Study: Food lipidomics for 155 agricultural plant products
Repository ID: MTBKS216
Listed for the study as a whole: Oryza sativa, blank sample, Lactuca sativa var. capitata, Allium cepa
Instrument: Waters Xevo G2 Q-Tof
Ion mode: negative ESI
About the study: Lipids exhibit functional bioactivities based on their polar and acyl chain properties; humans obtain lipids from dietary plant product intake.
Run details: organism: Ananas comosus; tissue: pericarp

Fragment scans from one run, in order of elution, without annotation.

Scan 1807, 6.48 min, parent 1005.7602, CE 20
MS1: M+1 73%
[239.226 / 2.0, 255.233 / 43.0, 256.231 / 2.2, 279.222 / 7.6, 280.237 / 2.7, 295.230 / 1.4, 312.268 / 1.2, 323.257 / 1.7, 413.249 / 1.0, 487.303 / 3.8, 500.181 / 1.3, 716.260 / 1.9, 749.524 / 10.4, 750.518 / 4.4, 767.520 / 1.2, 768.527 / 2.4, 855.333 / 1.2, 1005.759 / 100.0]

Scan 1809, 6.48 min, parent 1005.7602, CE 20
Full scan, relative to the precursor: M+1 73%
[176.842 / 3.3, 187.051 / 2.0, 205.071 / 1.4, 227.205 / 3.4, 255.236 / 44.5, 256.236 / 5.9, 279.232 / 8.4, 469.276 / 3.3, 487.271 / 1.1, 683.195 / 1.8, 743.547 / 2.1, 744.537 / 1.5, 748.557 / 1.7, 749.499 / 3.6, 749.544 / 2.6, 750.516 / 8.6, 768.549 / 4.1, 1005.765 / 100.0]

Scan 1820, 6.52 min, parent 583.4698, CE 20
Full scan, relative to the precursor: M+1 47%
[131.110 / 1.2, 143.902 / 0.8, 161.026 / 1.6, 178.838 / 1.0, 190.005 / 1.3, 190.028 / 13.2, 203.040 / 0.9, 261.118 / 0.7, 298.837 / 0.9, 344.993 / 1.7, 559.587 / 1.1, 572.291 / 0.8, 583.467 / 100.0]

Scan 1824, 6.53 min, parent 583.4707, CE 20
[110.145 / 0.6, 190.021 / 2.9, 192.035 / 0.7, 570.465 / 0.5, 581.516 / 1.7, 583.474 / 100.0]

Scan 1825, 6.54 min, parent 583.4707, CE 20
[190.040 / 0.9, 203.026 / 1.6, 204.051 / 1.0, 218.055 / 0.8, 274.822 / 0.7, 316.170 / 0.9, 384.984 / 0.7, 431.203 / 0.8, 449.516 / 0.7, 473.493 / 0.9, 474.488 / 1.2, 483.344 / 0.8, 539.484 / 0.6, 573.679 / 0.6, 583.472 / 100.0]

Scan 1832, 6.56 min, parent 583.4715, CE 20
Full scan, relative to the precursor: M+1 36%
[190.030 / 2.0, 190.045 / 1.9, 192.031 / 1.2, 203.035 / 0.7, 208.096 / 1.1, 229.884 / 0.7, 251.740 / 0.8, 297.824 / 1.8, 375.029 / 0.9, 399.255 / 0.7, 422.149 / 0.6, 572.782 / 1.7, 581.492 / 0.6, 583.476 / 100.0]

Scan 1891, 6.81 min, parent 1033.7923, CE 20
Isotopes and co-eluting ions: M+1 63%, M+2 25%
[113.022 / 1.5, 157.015 / 2.4, 178.850 / 1.4, 255.230 / 9.9, 256.236 / 5.2, 279.230 / 2.7, 280.232 / 6.9, 283.236 / 1.3, 283.267 / 8.4, 284.278 / 3.7, 516.328 / 1.7, 738.300 / 1.4, 754.579 / 1.3, 771.579 / 1.8, 772.595 / 2.0, 777.550 / 6.1, 778.587 / 1.4, 1033.789 / 100.0]

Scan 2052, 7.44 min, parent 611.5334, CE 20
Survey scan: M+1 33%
[117.036 / 0.7, 118.040 / 1.1, 118.048 / 1.0, 119.049 / 0.7, 132.061 / 1.0, 137.008 / 3.1, 145.001 / 3.4, 145.032 / 9.4, 146.182 / 0.6, 153.867 / 0.6, 163.042 / 3.3, 193.847 / 1.1, 282.862 / 0.8, 324.687 / 0.6, 452.654 / 0.8, 542.562 / 1.0, 601.053 / 0.7, 611.540 / 100.0]

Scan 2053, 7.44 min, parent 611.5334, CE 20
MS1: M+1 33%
[118.043 / 3.6, 119.049 / 1.6, 145.030 / 3.5, 145.094 / 5.8, 145.121 / 1.0, 162.031 / 1.2, 319.068 / 0.8, 328.026 / 1.0, 611.537 / 100.0]

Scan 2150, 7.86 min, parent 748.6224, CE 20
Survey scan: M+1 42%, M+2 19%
[148.059 / 1.4, 149.061 / 9.1, 188.076 / 2.1, 188.089 / 5.4, 189.140 / 8.6, 189.196 / 4.1, 189.236 / 1.8, 254.946 / 1.6, 256.168 / 2.3, 271.171 / 3.7, 271.303 / 2.3, 282.987 / 2.2, 339.228 / 2.3, 407.302 / 1.7, 545.409 / 1.8, 567.230 / 2.7, 611.510 / 3.9, 748.616 / 100.0]

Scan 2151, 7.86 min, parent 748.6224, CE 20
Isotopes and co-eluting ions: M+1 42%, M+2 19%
[136.060 / 3.5, 137.051 / 1.1, 149.075 / 1.5, 161.054 / 0.9, 174.075 / 1.0, 176.861 / 1.6, 188.093 / 4.9, 189.089 / 2.8, 203.103 / 2.6, 271.162 / 7.5, 320.725 / 1.6, 339.230 / 1.2, 392.270 / 1.2, 423.876 / 0.9, 475.359 / 1.3, 545.436 / 1.2, 664.498 / 1.0, 748.621 / 100.0]
